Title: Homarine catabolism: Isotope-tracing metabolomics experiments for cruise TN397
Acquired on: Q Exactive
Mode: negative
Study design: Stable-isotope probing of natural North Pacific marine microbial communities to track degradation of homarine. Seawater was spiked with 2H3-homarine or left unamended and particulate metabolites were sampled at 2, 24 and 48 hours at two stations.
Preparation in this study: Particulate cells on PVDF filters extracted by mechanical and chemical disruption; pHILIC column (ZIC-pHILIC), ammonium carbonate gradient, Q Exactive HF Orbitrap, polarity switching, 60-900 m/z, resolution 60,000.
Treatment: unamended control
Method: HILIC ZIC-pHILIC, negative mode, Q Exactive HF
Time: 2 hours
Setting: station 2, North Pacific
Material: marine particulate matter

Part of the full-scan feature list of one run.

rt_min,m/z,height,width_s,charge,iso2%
0.22,260.8735,1.5e5,9,-,-
0.22,188.9387,8.7e4,6,-,-
0.22,146.0545,8.6e4,27,-,-
0.24,61.0360,1.3e5,38,-,-
0.25,61.0270,1.1e5,24,-,-
0.25,61.0368,8.3e4,13,-,-
0.25,91.0390,5.4e4,12,-,-
0.27,112.9982,1.9e5,50,-,-
0.28,204.0886,1.2e5,27,-,-
0.28,134.0589,9.4e4,23,-,-
0.28,117.0448,7.7e4,8,-,-
0.30,227.0577,5.5e4,15,-,-
0.31,94.0400,1.3e5,35,-,-
0.33,135.9701,1.2e5,69,-,-
0.33,188.0574,8.5e4,17,-,-
0.33,147.0556,7.0e4,11,-,-
0.33,95.9751,6.2e4,10,-,-
0.34,239.1056,7.5e4,23,-,-
0.34,187.0733,7.4e4,16,-,-
0.34,235.1213,7.2e4,24,-,-
0.34,132.0385,6.0e4,6,-,-
0.34,201.0888,5.7e4,6,-,-
0.36,214.0801,1.5e5,16,-,-
0.38,93.0193,8.7e4,13,-,-
0.38,211.0735,8.4e4,9,-,-
0.38,112.0507,7.6e4,11,-,-
0.39,89.0134,3.1e5,20,-,-
0.39,185.0826,1.3e5,22,-,-
0.39,199.0736,1.0e5,31,-,-
0.41,92.0324,1.4e5,17,-,-
0.41,80.0242,1.1e5,28,-,-
0.41,119.0354,8.7e4,24,-,-
0.41,100.0030,8.3e4,11,-,-
0.41,103.0026,5.2e4,7,-,-
0.42,76.0029,2.1e5,9,-,-
0.42,160.0622,1.8e5,27,-,-
0.42,93.0448,9.3e4,22,-,-
0.42,249.1784,5.7e4,9,-,-
0.42,124.0006,5.0e4,10,-,-
0.44,336.3274,6.5e4,11,-,-
0.46,61.0175,4.8e5,7,-,-
0.46,61.0270,1.0e5,13,-,-
0.46,199.1701,8.2e4,26,-,-
0.46,248.7660,7.8e4,9,-,-
0.47,215.0740,1.7e5,27,-,-
0.47,179.0570,7.9e4,24,-,-
0.47,178.0617,7.1e4,19,-,-
0.49,115.0139,6.2e4,10,-,-
0.52,96.9775,6.9e4,7,-,-
0.52,91.0390,5.4e4,6,-,-
0.53,63.9995,9.4e4,37,-,-
0.53,152.9168,8.7e4,22,-,-
0.55,191.0572,5.7e4,7,-,-
0.55,95.9751,5.5e4,7,-,-
0.56,61.0270,1.1e5,15,-,-
0.56,129.0548,7.1e4,13,-,-
0.58,93.0277,7.2e4,8,-,-
0.59,101.0346,1.2e5,35,-,-
0.61,100.9845,3.5e5,69,-,-
0.61,82.9599,8.7e4,66,-,-
0.61,96.7123,5.9e4,7,-,-
0.61,103.0026,4.9e4,8,-,-
0.64,117.0911,1.0e5,123,-,-
0.64,215.0095,6.4e4,6,-,-
0.64,93.0196,5.3e4,7,-,-
0.66,96.9413,1.2e5,22,-,-
0.69,117.0200,6.6e4,28,-,-
0.70,336.3277,7.9e4,27,-,-
0.73,213.0886,1.3e5,9,-,-
0.73,168.0495,9.0e4,35,-,-
0.73,149.0542,6.1e4,7,-,-
0.75,216.0890,1.7e5,8,-,-
0.75,142.0402,1.3e5,19,-,-
0.77,68.0243,1.0e5,129,-,-
0.77,83.0434,8.9e4,11,-,-
0.77,176.0573,6.7e4,22,-,-
0.77,99.0553,6.7e4,18,-,-
0.78,235.1214,5.9e4,14,-,-
0.78,108.0324,5.4e4,12,-,-
0.78,112.0587,5.0e4,4,-,-
0.78,178.0616,4.9e4,8,-,-
0.78,123.9789,4.4e4,12,-,-
0.80,124.0234,5.4e4,20,-,-
0.81,84.0192,2.2e5,6,-,-
0.81,76.0029,1.2e5,17,-,-
0.81,164.0459,9.2e4,25,-,-
0.81,63.9995,8.9e4,17,-,-
0.81,61.0365,8.1e4,11,-,-
0.81,176.0938,7.5e4,12,-,-
0.81,193.0728,7.2e4,27,-,-
0.81,179.0568,5.9e4,15,-,-
0.81,96.0193,4.9e4,19,-,-
0.83,129.0548,6.3e4,17,-,-
0.84,61.1154,3.2e5,18,-,-
0.84,93.0277,8.8e4,18,-,-
0.84,230.1049,7.9e4,14,-,-
0.84,121.0591,7.7e4,24,-,-
0.84,96.7124,7.0e4,10,-,-
0.84,119.0479,5.6e4,13,-,-
0.86,61.0174,5.0e5,11,-,-
0.86,61.0012,3.1e5,7,-,-
0.86,164.0823,1.3e5,18,-,-
0.86,178.0728,8.8e4,8,-,-
0.90,113.0346,1.7e5,18,-,-
0.90,115.0139,5.6e4,12,-,-
0.90,97.0032,5.5e4,6,-,-
0.92,76.9869,5.3e5,8,-,-
0.92,166.0617,9.1e4,35,-,-
0.92,119.0354,8.8e4,13,-,-
0.92,123.0303,6.4e4,9,-,-
0.92,126.0663,6.1e4,11,-,-
0.92,239.1058,6.0e4,38,-,-
0.92,110.0714,5.8e4,4,-,-
0.94,150.0665,5.2e5,29,-,-
0.94,108.0193,3.5e5,16,-,-
0.94,94.0288,2.0e5,6,-,-
0.94,165.0775,1.7e5,20,-,-
0.94,94.0399,1.7e5,4,-,-
0.94,96.9765,1.6e5,18,-,-
0.94,80.0243,1.4e5,5,-,-
0.94,188.0937,1.1e5,17,-,-
0.94,143.0354,9.4e4,24,-,-
0.94,211.0735,8.3e4,24,-,-
0.94,96.0444,6.5e4,4,-,-
0.94,97.2066,5.3e4,5,-,-
0.95,117.0192,1.1e5,8,-,-
0.95,131.0435,8.0e4,12,-,-
0.95,157.0115,6.9e4,6,-,-
0.95,170.9963,6.5e4,11,-,-
0.95,151.0506,6.2e4,8,-,-
0.95,119.0435,5.4e4,8,-,-
0.97,112.0394,9.0e4,23,-,-
1.00,96.9414,1.0e5,30,-,-
1.00,91.0390,6.5e4,6,-,-
1.03,61.0271,1.2e5,30,-,-
1.03,93.0448,1.0e5,9,-,-
1.03,99.0554,7.2e4,17,-,-
1.04,187.0733,9.9e4,27,-,-
1.04,200.0574,6.2e4,13,-,-
1.07,71.0127,9.6e4,92,-,-
1.07,124.0274,6.5e4,7,-,-
1.07,136.9518,5.3e4,6,-,-
1.09,61.0360,1.2e5,20,-,-
1.09,61.0431,7.2e4,11,-,-
1.09,119.0479,5.3e4,11,-,-
1.12,61.9982,1.6e5,70,-,-
1.12,176.9971,1.3e5,34,-,-
1.12,117.0448,1.2e5,67,-,-
1.12,174.0667,1.2e5,17,-,-
1.12,196.0626,9.3e4,8,-,-
1.12,112.0394,7.8e4,23,-,-
1.12,119.0354,6.5e4,7,-,-
1.12,123.0304,5.6e4,9,-,-
1.14,164.0653,6.2e4,5,-,-
1.18,61.0173,5.3e5,12,-,-
1.18,230.1049,5.8e4,16,-,-
1.20,134.0714,3.9e5,26,-,-
1.20,135.0303,1.7e5,10,-,-
1.20,176.0825,1.0e5,12,-,-
1.20,176.0573,9.9e4,12,-,-
1.20,83.0434,9.7e4,14,-,-
1.20,227.1050,7.6e4,15,-,-
1.20,201.0891,7.4e4,17,-,-
1.20,154.0615,7.3e4,11,-,-
1.20,180.0775,6.2e4,7,-,-
1.20,124.0589,5.7e4,10,-,-
1.20,139.0616,5.4e4,13,-,-
1.20,137.0540,5.4e4,6,-,-
1.21,228.0889,9.7e4,39,-,-
1.21,126.0300,5.8e4,7,-,-
1.21,165.0406,5.1e4,6,-,-
1.23,76.0029,1.6e5,5,-,-
1.23,190.0730,1.6e5,7,-,-
1.23,94.0036,1.4e5,6,-,-
1.23,61.0043,1.1e5,18,-,-
1.23,191.0570,6.6e4,5,-,-
1.24,298.9433,4.2e5,6,-,-
1.24,351.0453,1.6e5,9,-,-
1.24,164.0459,1.1e5,43,-,-
1.24,265.1483,1.1e5,11,-,-
1.24,201.0694,1.1e5,6,-,-
1.24,426.9681,7.0e4,4,-,-
1.24,122.0543,6.7e4,8,-,-
1.24,134.0463,5.5e4,7,-,-
1.26,275.2020,1.9e5,11,-,-
1.26,100.0030,7.0e4,26,-,-
1.26,141.0661,4.8e4,10,-,-
1.28,95.9750,6.1e4,21,-,-
1.29,251.2020,2.7e5,11,-,-
1.29,301.0486,1.5e5,6,-,-
1.29,287.0328,9.2e4,5,-,-
1.29,239.1290,8.5e4,5,-,-
1.29,365.0604,8.0e4,6,-,-
1.29,343.2283,7.8e4,13,-,-
1.29,96.7123,5.2e4,6,-,-
1.31,273.1863,5.3e5,10,1,-
1.31,315.0643,1.4e5,6,-,-
1.31,277.1447,1.2e5,6,-,-
1.31,336.3277,8.0e4,6,-,-
1.32,293.1763,5.4e5,10,1,-
1.32,225.1860,4.7e5,11,1,-
1.32,317.2126,1.6e5,11,-,-
1.32,355.2496,8.4e4,13,-,-
1.32,249.1859,7.8e4,11,-,-
1.34,309.1711,2.8e5,9,1,-
1.34,223.1702,2.1e5,7,-,-
1.34,237.0356,1.7e5,6,-,-
1.34,221.1546,1.5e5,8,-,-
1.34,236.0961,1.4e5,5,-,-
1.34,269.2126,1.3e5,10,-,-
1.34,325.2023,8.6e4,15,-,-
1.35,289.1814,4.3e5,9,1,-
1.35,359.2234,2.1e5,10,-,-
1.35,337.2391,1.2e5,12,-,-
1.35,263.1657,1.1e5,10,-,-
1.35,195.1386,1.0e5,6,-,-
1.35,228.2050,9.9e4,13,-,-
1.35,115.0503,8.9e4,72,-,-
1.35,213.1860,8.6e4,8,-,-
1.35,331.1917,7.7e4,13,-,-
1.35,205.1229,7.1e4,7,-,-
1.37,291.1970,2.6e5,9,-,-
1.37,185.1542,1.9e5,6,-,-
1.37,313.1815,1.2e5,8,-,-
1.37,323.2231,1.2e5,16,-,-
1.37,307.1919,1.0e5,11,-,-
1.37,267.1969,8.3e4,5,-,-
1.37,211.0736,7.7e4,25,-,-
1.37,197.1545,6.9e4,5,-,-
1.37,126.0664,6.0e4,5,-,-
1.38,305.1761,1.2e5,9,-,-
1.38,179.0708,1.0e5,7,-,-
1.38,215.1651,7.8e4,16,-,-
1.38,193.0728,7.4e4,7,-,-
1.38,96.0193,7.3e4,23,-,-
1.38,83.0433,7.0e4,5,-,-
1.38,132.0194,6.2e4,8,-,-
1.38,126.0299,5.8e4,6,-,-
1.38,85.0032,5.0e4,5,-,-
1.40,401.0880,9.1e4,6,-,-
1.40,243.1965,6.9e4,8,-,-
1.40,120.9369,6.1e4,25,-,-
1.41,377.2338,2.2e5,12,-,-
1.41,333.2076,2.1e5,13,-,-
1.41,118.9916,2.0e5,5,-,-
1.41,187.1334,1.2e5,8,-,-
1.41,84.0444,1.2e5,25,-,-
1.41,213.1496,6.4e4,6,-,-
1.41,224.0940,6.0e4,17,-,-
1.43,173.1177,1.7e5,8,-,-
1.43,349.2025,8.8e4,12,-,-
1.43,309.2076,8.0e4,9,-,-
1.43,229.0845,7.0e4,23,-,-
1.44,167.1070,1.7e5,5,-,-
1.44,96.9413,1.0e5,82,-,-
1.44,199.0735,1.0e5,14,-,-
1.44,137.0541,8.5e4,11,-,-
1.44,218.1047,7.4e4,21,-,-
1.44,180.0773,6.9e4,12,-,-
1.46,61.0364,1.4e5,20,-,-
1.46,165.0914,1.2e5,5,-,-
1.46,313.1450,1.1e5,10,-,-
1.46,220.1010,1.0e5,6,-,-
1.46,170.0467,6.8e4,9,-,-
1.47,221.0818,1.3e5,5,-,-
1.47,257.1549,9.1e4,8,-,-
1.47,211.1336,6.3e4,7,-,-
1.47,164.0572,5.9e4,5,-,-
1.47,170.9963,5.6e4,5,-,-
1.49,177.0916,3.8e5,6,-,-
1.49,199.0432,1.2e5,5,-,-
1.49,199.1337,1.1e5,10,-,-
1.49,155.1070,8.3e4,6,-,-
1.49,61.0037,7.7e4,8,-,-
1.49,336.3276,7.2e4,14,-,-
1.49,199.0978,7.2e4,13,-,-
1.50,160.0622,1.6e5,38,-,-
1.50,197.1180,9.7e4,6,-,-
1.50,191.0571,8.7e4,20,-,-
1.50,151.0756,8.0e4,5,-,-
1.50,179.0570,7.8e4,38,-,-
1.50,100.0029,7.0e4,34,-,-
1.52,319.1402,3.1e5,8,1,-
1.52,225.0074,2.3e5,5,-,-
1.52,117.0194,1.2e5,16,-,-
1.52,155.0355,1.1e5,15,-,-
1.52,61.0272,1.1e5,48,-,-
1.53,208.9899,1.3e5,5,-,-
1.53,179.0345,1.2e5,6,-,-
1.53,173.0226,1.1e5,8,-,-
1.53,351.2181,9.9e4,9,-,-
1.53,159.1019,9.7e4,5,-,-
1.53,137.0711,9.2e4,7,-,-
1.53,61.0042,8.9e4,7,-,-
1.53,96.0444,8.4e4,40,-,-
1.53,99.0553,8.0e4,26,-,-
1.53,136.9392,6.5e4,27,-,-
1.53,139.0616,6.3e4,7,-,-
1.53,277.1561,6.3e4,6,-,-
1.53,174.9370,5.7e4,8,-,-
1.55,163.0757,1.1e5,6,-,-
1.55,183.1023,7.5e4,13,-,-
1.57,243.1716,1.3e5,8,-,-
1.57,154.0615,7.0e4,22,-,-
1.58,76.9869,5.3e5,12,-,-
1.58,141.0912,1.1e5,7,-,-
1.58,178.0663,6.7e4,6,-,-
1.58,132.0387,6.5e4,5,-,-
1.58,123.9830,5.2e4,11,-,-
1.60,165.0187,1.4e5,6,-,-
1.60,61.0365,1.1e5,18,-,-
1.60,375.1666,9.9e4,7,-,-
1.61,61.0175,4.1e5,9,-,-
1.61,214.9686,2.3e5,5,-,-
1.61,201.1493,1.4e5,6,-,-
1.61,163.1122,9.2e4,12,-,-
1.61,185.1178,7.7e4,15,-,-
1.61,275.1656,6.4e4,5,-,-
1.61,91.0390,5.5e4,35,-,-
1.63,242.1764,2.6e5,7,-,-
1.63,159.0068,1.2e5,8,-,-
1.63,72.9919,1.0e5,67,-,-
1.63,188.0574,9.1e4,38,-,-
1.63,165.0406,6.8e4,6,-,-
1.63,237.0894,6.5e4,7,-,-
1.63,291.1607,5.8e4,4,-,-
1.63,153.0915,5.2e4,8,-,-
1.63,170.9963,4.9e4,5,-,-
1.63,182.0468,4.7e4,8,-,-
1.64,197.0817,1.9e5,8,-,-
1.64,151.0393,9.1e4,13,-,-
1.64,218.1047,5.4e4,8,-,-
1.66,115.0027,5.0e4,5,-,-
1.67,171.1021,5.4e5,13,-,-
1.67,225.0892,1.7e5,33,-,-
1.67,235.1214,8.7e4,45,-,-
1.67,169.0864,6.6e4,9,-,-
1.69,108.0557,4.1e5,75,-,-
1.69,108.0193,3.2e5,16,-,-
1.69,161.0826,2.9e5,5,-,-
1.69,162.0779,2.8e5,8,-,-
1.69,174.0780,1.9e5,5,-,-
1.69,184.0625,1.8e5,5,-,-
1.69,202.0732,1.6e5,5,-,-
1.69,95.0604,1.5e5,60,-,-
1.69,79.0290,1.3e5,43,-,-
1.69,119.0353,1.3e5,7,-,-
1.69,191.0934,1.3e5,15,-,-
1.69,89.0417,9.5e4,9,-,-
1.69,335.2232,8.4e4,15,-,-
1.69,178.0617,7.7e4,29,-,-
1.70,67.0289,4.9e5,6,-,-
1.70,138.0664,4.3e5,17,-,-
1.70,116.0244,4.2e5,16,-,-
1.70,89.0134,3.8e5,34,-,-
1.70,177.0776,3.6e5,34,-,-
1.70,173.0826,3.3e5,58,-,-
1.70,84.0192,2.6e5,9,-,-
1.70,161.0462,2.4e5,23,-,-
1.70,104.0244,2.3e5,20,-,-
1.70,146.0352,2.2e5,9,-,-
1.70,213.0892,1.7e5,25,-,-
1.70,158.0717,1.6e5,14,-,-
1.70,140.0457,1.6e5,31,-,-
1.70,127.0504,1.6e5,7,-,-
1.70,201.0778,1.4e5,30,-,-
1.70,115.0292,1.4e5,26,-,-
1.70,187.0734,1.4e5,23,-,-
1.70,143.0355,1.3e5,19,-,-
1.70,166.0617,1.3e5,8,-,-
1.70,149.0825,1.3e5,5,-,-
1.70,63.9995,1.3e5,90,-,-
1.70,227.0925,1.2e5,15,-,-
1.70,239.1055,1.1e5,6,-,-
1.70,117.0197,1.0e5,8,-,-
1.70,199.0735,1.0e5,45,-,-
1.70,149.0542,1.0e5,8,-,-
1.70,173.1178,8.7e4,5,-,-
1.70,139.0616,8.6e4,10,-,-
1.70,107.0604,8.6e4,13,-,-
1.70,230.1049,8.3e4,14,-,-
1.70,78.9177,7.9e4,105,-,-
1.70,66.0166,7.2e4,20,-,-
1.70,176.0934,6.1e4,10,-,-
1.70,243.0998,5.4e4,7,-,-
1.72,61.0011,4.5e5,9,-,-
1.72,229.1558,1.4e5,10,-,-
1.72,112.9846,1.3e5,6,-,-
1.72,97.0087,1.1e5,13,-,-
1.72,213.9637,9.4e4,4,-,-
1.72,103.0291,5.7e4,35,-,-
1.73,129.0548,2.6e5,13,-,-
1.75,300.1821,1.9e5,8,-,-
1.75,179.0342,1.0e5,5,-,-
1.75,147.0839,7.4e4,5,-,-
1.76,127.0755,6.5e4,12,-,-
1.76,336.8592,5.3e4,12,-,-
1.78,255.0876,4.3e5,6,-,-
1.79,150.0301,8.6e4,17,-,-
1.79,149.0713,4.8e4,6,-,-
